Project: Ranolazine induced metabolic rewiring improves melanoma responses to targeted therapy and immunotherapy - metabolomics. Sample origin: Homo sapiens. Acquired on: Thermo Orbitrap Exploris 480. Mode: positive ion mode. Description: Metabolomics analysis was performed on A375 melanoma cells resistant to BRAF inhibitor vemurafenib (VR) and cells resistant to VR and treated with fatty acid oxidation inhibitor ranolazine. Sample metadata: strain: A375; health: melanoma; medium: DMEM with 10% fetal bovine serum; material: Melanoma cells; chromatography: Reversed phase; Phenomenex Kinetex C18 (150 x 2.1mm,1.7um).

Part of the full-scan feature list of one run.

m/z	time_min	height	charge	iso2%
100.039	3.41	1.1e5	-	-
165.077	3.41	6.4e4	-	-
141.066	3.41	5.3e4	-	-
161.082	3.42	2.4e5	-	-
169.145	3.42	1.3e5	-	-
150.103	3.42	1.2e5	-	-
135.079	3.42	1.1e5	-	-
138.066	3.42	8.7e4	-	-
137.082	3.42	7.7e4	-	-
200.093	3.42	7.4e4	-	-
108.056	3.42	6.4e4	-	-
647.392	3.44	6.8e5	1	8
642.437	3.44	4.6e5	-	-
663.366	3.44	9.8e4	1	-
227.410	3.44	7.8e4	-	-
644.443	3.44	5.9e4	-	-
171.149	3.44	1.6e5	1	-
693.398	3.44	5.0e4	-	-
146.980	3.45	4.8e5	-	-
175.098	3.45	1.4e5	-	-
284.295	3.45	1.2e5	1	-
109.076	3.45	1.2e5	-	-
704.452	3.45	9.4e4	1	-
154.134	3.45	8.7e4	-	-
134.071	3.45	6.8e4	-	-
124.051	3.45	6.2e4	-	-
277.128	3.45	2.7e5	-	-
140.068	3.45	1.2e5	-	-
81.046	3.45	7.5e4	-	-
87.092	3.46	8.2e5	-	-
128.118	3.46	7.2e5	-	-
110.071	3.46	4.5e5	1	-
112.087	3.46	3.9e5	-	-
70.065	3.46	2.0e5	-	-
129.066	3.46	6.8e4	-	-
202.109	3.47	1.7e5	-	-
175.098	3.47	1.0e5	-	-
181.145	3.48	9.3e4	-	-
310.310	3.48	5.8e4	-	-
153.113	3.49	3.6e5	-	-
82.053	3.49	1.5e5	-	-
154.098	3.49	7.2e4	-	-
100.063	3.49	1.4e5	-	-
381.298	3.51	6.1e4	-	-
178.109	3.51	8.9e4	-	-
192.124	3.53	9.6e4	-	-
208.156	3.54	5.4e4	-	-
97.076	3.55	6.2e5	-	-
128.118	3.55	5.6e5	-	-
126.103	3.55	5.5e5	-	-
111.092	3.55	4.5e5	-	-
95.061	3.55	4.1e5	-	-
149.082	3.55	2.6e5	-	-
136.087	3.55	2.6e5	-	-
640.421	3.55	2.2e5	1	-
202.109	3.55	1.7e5	-	-
82.048	3.55	1.5e5	-	-
70.065	3.55	1.4e5	-	-
175.098	3.55	1.3e5	-	-
594.494	3.55	1.3e5	1	-
148.087	3.55	1.2e5	-	-
96.056	3.55	1.2e5	-	-
190.109	3.55	9.0e4	-	-
188.093	3.55	7.8e4	-	-
164.101	3.55	7.4e4	-	-
149.095	3.55	7.2e4	-	-
727.453	3.55	7.2e4	-	-
159.067	3.55	4.9e4	-	-
635.335	3.56	3.0e5	1	-
227.408	3.56	1.0e5	-	-
68.818	3.56	1.0e5	-	-
676.421	3.56	3.9e5	1	8
68.268	3.56	8.9e4	-	-
491.337	3.56	5.9e4	-	-
87.092	3.57	1.1e6	-	-
123.079	3.57	9.9e5	1	4
140.082	3.57	9.2e5	1	-
128.118	3.57	8.2e5	-	-
97.076	3.57	7.4e5	1	-
126.103	3.57	7.0e5	1	-
163.098	3.57	6.2e5	-	-
111.092	3.57	6.1e5	-	-
110.071	3.57	5.4e5	-	-
95.061	3.57	4.8e5	-	-
122.071	3.57	4.7e5	-	-
112.087	3.57	4.2e5	-	-
136.087	3.57	3.3e5	-	-
98.071	3.57	3.1e5	-	-
74.060	3.57	2.5e5	-	-
96.068	3.57	2.4e5	-	-
138.103	3.57	2.3e5	-	-
151.098	3.57	1.9e5	-	-
135.079	3.57	1.7e5	-	-
100.063	3.57	1.7e5	-	-
82.053	3.57	1.7e5	-	-
109.076	3.57	1.6e5	-	-
140.118	3.57	1.6e5	-	-
72.081	3.57	1.5e5	-	-
96.056	3.57	1.4e5	-	-
175.098	3.57	1.4e5	-	-
120.056	3.57	1.2e5	-	-
101.107	3.57	1.2e5	-	-
121.064	3.57	1.2e5	-	-
72.044	3.57	1.1e5	-	-
150.103	3.57	1.1e5	-	-
138.066	3.57	1.0e5	-	-
142.134	3.57	8.5e4	-	-
119.086	3.57	8.5e4	-	-
152.082	3.57	8.5e4	-	-
137.082	3.57	7.1e4	-	-
162.090	3.57	6.2e4	-	-
103.087	3.57	6.0e4	-	-
112.063	3.57	5.2e4	-	-
94.053	3.57	4.9e4	-	-
73.076	3.57	4.9e4	-	-
108.068	3.58	1.1e5	-	-
100.059	3.58	1.0e5	-	-
107.061	3.58	2.2e5	-	-
146.980	3.59	4.6e5	-	-
924.270	3.59	6.6e4	1	-
111.092	3.60	4.3e5	1	-
125.107	3.60	1.3e5	-	-
127.123	3.60	5.2e4	-	-
167.093	3.61	1.7e5	-	-
227.410	3.61	8.6e4	-	-
191.129	3.61	4.9e4	-	-
128.118	3.62	6.7e5	-	-
97.076	3.64	4.6e5	-	-
112.112	3.65	2.9e5	-	-
203.091	3.65	5.8e4	-	-
70.065	3.66	2.3e5	-	-
128.118	3.66	6.4e5	-	-
126.103	3.66	4.5e5	-	-
110.522	3.67	5.5e4	-	-
450.379	3.67	4.9e4	-	-
110.020	3.67	5.9e5	-	-
74.096	3.67	2.7e5	-	-
752.521	3.67	8.8e4	-	-
294.155	3.67	7.4e4	-	-
541.121	3.67	6.6e4	1	-
814.573	3.67	5.1e4	-	-
110.071	3.68	4.5e5	1	-
126.103	3.68	4.4e5	-	-
111.092	3.68	4.4e5	-	-
112.087	3.68	3.5e5	-	-
177.113	3.68	1.3e5	-	-
175.098	3.68	9.2e4	-	-
146.980	3.70	5.5e5	-	-
123.079	3.71	7.6e5	-	-
97.076	3.71	4.2e5	-	-
136.087	3.71	2.0e5	-	-
110.020	3.72	5.5e5	-	-
75.158	3.74	7.9e4	-	-
110.071	3.74	5.9e5	-	-
122.071	3.74	3.6e5	-	-
727.453	3.74	2.5e5	-	-
101.035	3.74	2.0e5	-	-
96.056	3.74	1.2e5	-	-
628.421	3.74	8.2e4	-	-
110.522	3.74	6.6e4	-	-
640.421	3.74	7.6e5	1	-
597.379	3.74	2.9e5	1	-
654.437	3.74	1.4e5	-	-
100.063	3.74	1.2e5	-	-
683.463	3.74	1.1e5	1	-
90.507	3.74	6.1e4	-	-
682.451	3.74	5.0e4	-	-
68.268	3.75	4.4e5	-	-
68.379	3.75	1.7e5	-	-
161.082	3.75	2.1e5	-	-
164.118	3.75	6.0e4	-	-
186.981	3.75	4.9e4	-	-
128.118	3.76	9.7e5	-	-
140.082	3.76	8.3e5	-	-
163.098	3.76	7.6e5	-	-
126.103	3.76	6.4e5	-	-
179.093	3.76	4.2e5	-	-
122.071	3.76	2.9e5	-	-
174.128	3.76	2.7e5	1	-
166.097	3.76	2.7e5	-	-
95.061	3.76	2.7e5	-	-
176.106	3.76	2.6e5	-	-
125.071	3.76	2.5e5	-	-
98.071	3.76	2.3e5	-	-
202.109	3.76	1.7e5	-	-
152.118	3.76	1.4e5	-	-
175.098	3.76	1.4e5	-	-
86.079	3.76	1.4e5	-	-
728.457	3.76	1.3e5	-	-
160.074	3.76	1.3e5	-	-
192.124	3.76	1.2e5	-	-
174.090	3.76	1.2e5	-	-
200.093	3.76	1.1e5	-	-
115.050	3.76	1.1e5	-	-
114.103	3.76	1.1e5	-	-
148.087	3.76	1.0e5	-	-
178.109	3.76	9.5e4	-	-
180.124	3.76	9.0e4	-	-
722.474	3.76	8.1e4	-	-
188.093	3.76	8.0e4	-	-
142.098	3.76	6.8e4	-	-
165.077	3.76	6.4e4	-	-
197.103	3.76	6.0e4	-	-
154.097	3.76	5.9e4	-	-
204.124	3.76	5.4e4	-	-
181.108	3.76	5.0e4	-	-
149.023	3.76	2.7e5	-	-
665.416	3.76	2.1e5	1	-
229.137	3.76	1.2e5	-	-
109.022	3.76	8.1e4	-	-
687.348	3.76	7.1e4	-	-
709.443	3.76	6.0e4	-	-
111.520	3.76	5.0e4	-	-
130.533	3.76	4.9e4	-	-
69.045	3.77	1.1e6	-	-
299.110	3.77	7.0e5	1	-
141.102	3.77	3.2e5	-	-
68.818	3.77	2.3e5	-	-
217.105	3.77	2.0e5	-	-
150.128	3.77	1.9e5	-	-
100.112	3.77	1.9e5	-	-
127.087	3.77	1.8e5	-	-
107.967	3.77	1.6e5	-	-
176.143	3.77	7.0e4	-	-
378.321	3.77	6.1e4	-	-
101.071	3.77	1.1e6	-	-
74.096	3.77	1.0e6	-	-
153.113	3.77	4.9e5	-	-
642.437	3.77	3.2e5	1	-
167.129	3.77	3.0e5	-	-
155.129	3.77	2.5e5	-	-
655.431	3.77	2.3e5	1	-
243.942	3.77	2.2e5	-	-
136.087	3.77	2.0e5	-	-
194.140	3.77	1.9e5	-	-
213.142	3.77	1.9e5	-	-
179.129	3.77	1.8e5	-	-
169.145	3.77	1.8e5	-	-
181.145	3.77	1.6e5	-	-
196.156	3.77	1.2e5	-	-
296.258	3.77	9.5e4	-	-
481.254	3.77	9.2e4	-	-
208.156	3.77	9.0e4	-	-
116.082	3.77	8.7e4	-	-
754.061	3.77	8.2e4	2	-
229.141	3.77	7.2e4	-	-
116.107	3.77	7.2e4	-	-
180.096	3.77	6.6e4	-	-
117.066	3.77	6.4e4	-	-
427.220	3.77	6.2e4	-	-
173.078	3.77	5.5e4	-	-
180.099	3.77	5.2e4	-	-
158.964	3.78	1.2e6	-	-
803.543	3.78	7.8e5	-	-
804.550	3.78	7.2e5	1	-
393.298	3.78	7.2e5	1	-
216.923	3.78	6.4e5	-	-
88.112	3.78	5.9e5	-	-
115.123	3.78	4.0e5	-	-
84.510	3.78	3.8e5	-	-
165.113	3.78	3.6e5	-	-
782.061	3.78	3.0e5	-	-
454.293	3.78	3.0e5	1	-
752.559	3.78	3.0e5	1	25
420.885	3.78	2.9e5	-	-
352.898	3.78	2.6e5	-	-
610.184	3.78	2.1e5	1	35
790.537	3.78	2.0e5	1	-
218.920	3.78	2.0e5	-	-
131.118	3.78	1.9e5	-	-
778.575	3.78	1.8e5	1	-
194.115	3.78	1.5e5	-	-
702.544	3.78	1.4e5	-	-
819.573	3.78	1.4e5	-	-
836.541	3.78	1.2e5	-	-
206.140	3.78	1.1e5	-	-
154.134	3.78	1.0e5	-	-
916.527	3.78	9.9e4	-	-
279.159	3.78	8.8e4	-	-
772.077	3.78	8.4e4	-	-
816.554	3.78	8.3e4	-	-
105.043	3.78	7.4e4	-	-
397.325	3.78	7.4e4	-	-
320.256	3.78	5.3e4	-	-
362.926	3.78	1.2e6	-	-
772.586	3.78	1.2e6	1	10
430.914	3.78	9.7e5	-	-
744.554	3.78	9.5e5	1	-
810.602	3.78	9.2e5	1	-
730.539	3.78	8.5e5	1	-
832.585	3.78	7.5e5	1	-
294.939	3.78	7.4e5	-	-
794.568	3.78	7.0e5	1	-
725.557	3.78	7.0e5	1	14
830.568	3.78	6.7e5	1	-
728.521	3.78	6.6e5	1	-
834.602	3.78	6.0e5	1	-
850.555	3.78	5.8e5	1	-
718.539	3.78	4.7e5	1	-
766.537	3.78	4.5e5	1	-
822.522	3.78	4.3e5	1	23
766.575	3.78	3.9e5	1	-
720.555	3.78	3.8e5	1	-
836.617	3.78	3.8e5	1	-
718.575	3.78	3.4e5	1	-
778.536	3.78	3.4e5	1	-
81.395	3.78	3.3e5	-	-
752.520	3.78	3.3e5	1	-
848.539	3.78	3.2e5	1	-
792.590	3.78	3.2e5	1	-
84.286	3.78	3.0e5	-	-
828.552	3.78	3.0e5	1	-
242.925	3.78	2.7e5	-	-
794.605	3.78	2.6e5	1	-
194.118	3.78	2.5e5	-	-
783.069	3.78	2.5e5	1	-
769.053	3.78	2.4e5	-	-
795.069	3.78	2.4e5	1	28
158.154	3.78	2.2e5	-	-
781.053	3.78	2.2e5	-	-
856.583	3.78	2.2e5	1	-
84.621	3.78	2.1e5	-	-
792.552	3.78	2.0e5	1	-
740.521	3.78	2.0e5	1	-
86.953	3.78	2.0e5	-	-
731.607	3.78	1.9e5	1	-
371.316	3.78	1.9e5	-	-
820.584	3.78	1.8e5	-	-
794.061	3.78	1.8e5	-	-
742.536	3.78	1.7e5	1	-
131.082	3.78	1.7e5	-	-
740.558	3.78	1.7e5	-	-
129.066	3.78	1.7e5	-	-
289.177	3.78	1.7e5	-	-
116.144	3.78	1.6e5	-	-
876.571	3.78	1.6e5	1	-
768.045	3.78	1.6e5	-	-
858.599	3.78	1.5e5	-	-
716.560	3.78	1.5e5	-	-
854.568	3.78	1.4e5	1	-
87.401	3.78	1.4e5	-	-
726.505	3.78	1.3e5	-	-
70.593	3.78	1.3e5	-	-
807.068	3.78	1.3e5	1	-
81.507	3.78	1.2e5	-	-
816.589	3.78	1.2e5	1	-
918.542	3.78	1.2e5	-	-
84.398	3.78	1.2e5	-	-
764.560	3.78	1.1e5	-	-
798.600	3.78	1.1e5	-	-
758.062	3.78	1.1e5	-	-
729.591	3.78	1.1e5	-	-
689.559	3.78	1.1e5	-	-
86.729	3.78	1.1e5	-	-
186.149	3.78	1.1e5	-	-
776.560	3.78	1.1e5	-	-
83.838	3.78	1.0e5	-	-
898.555	3.78	1.0e5	-	-
774.547	3.78	1.0e5	-	-
78.175	3.78	9.9e4	-	-
822.601	3.78	9.7e4	-	-
166.107	3.78	9.7e4	-	-
438.298	3.78	8.9e4	-	-
701.559	3.78	8.8e4	-	-
78.505	3.78	8.2e4	-	-
690.544	3.78	7.8e4	-	-
136.062	3.78	7.4e4	-	-
344.215	3.78	7.1e4	-	-
81.619	3.78	5.9e4	-	-
121.966	3.79	7.7e5	-	-
123.964	3.79	4.1e5	-	-
704.523	3.79	3.5e5	1	-
441.188	3.79	3.1e5	-	-
768.589	3.79	2.4e5	1	-
188.024	3.79	2.2e5	-	-
770.510	3.79	2.0e5	-	-
88.076	3.79	2.0e5	-	-
122.097	3.79	2.0e5	-	-
330.204	3.79	2.0e5	-	-
115.087	3.79	1.8e5	-	-
790.575	3.79	1.7e5	1	-
796.528	3.79	1.7e5	-	-
130.159	3.79	1.7e5	-	-
405.239	3.79	1.6e5	-	-
113.116	3.79	1.6e5	-	-
145.979	3.79	1.6e5	-	-
194.154	3.79	1.5e5	-	-
178.099	3.79	1.4e5	-	-
342.264	3.79	1.3e5	-	-
692.560	3.79	1.3e5	-	-
76.039	3.79	1.2e5	-	-
86.097	3.79	1.1e5	-	-
178.123	3.79	1.0e5	-	-
742.576	3.79	9.8e4	-	-
297.242	3.79	9.2e4	-	-
678.507	3.79	8.1e4	-	-
170.118	3.79	7.9e4	-	-
273.097	3.79	7.7e4	-	-
140.068	3.79	1.1e6	-	-
304.894	3.79	8.4e5	-	-
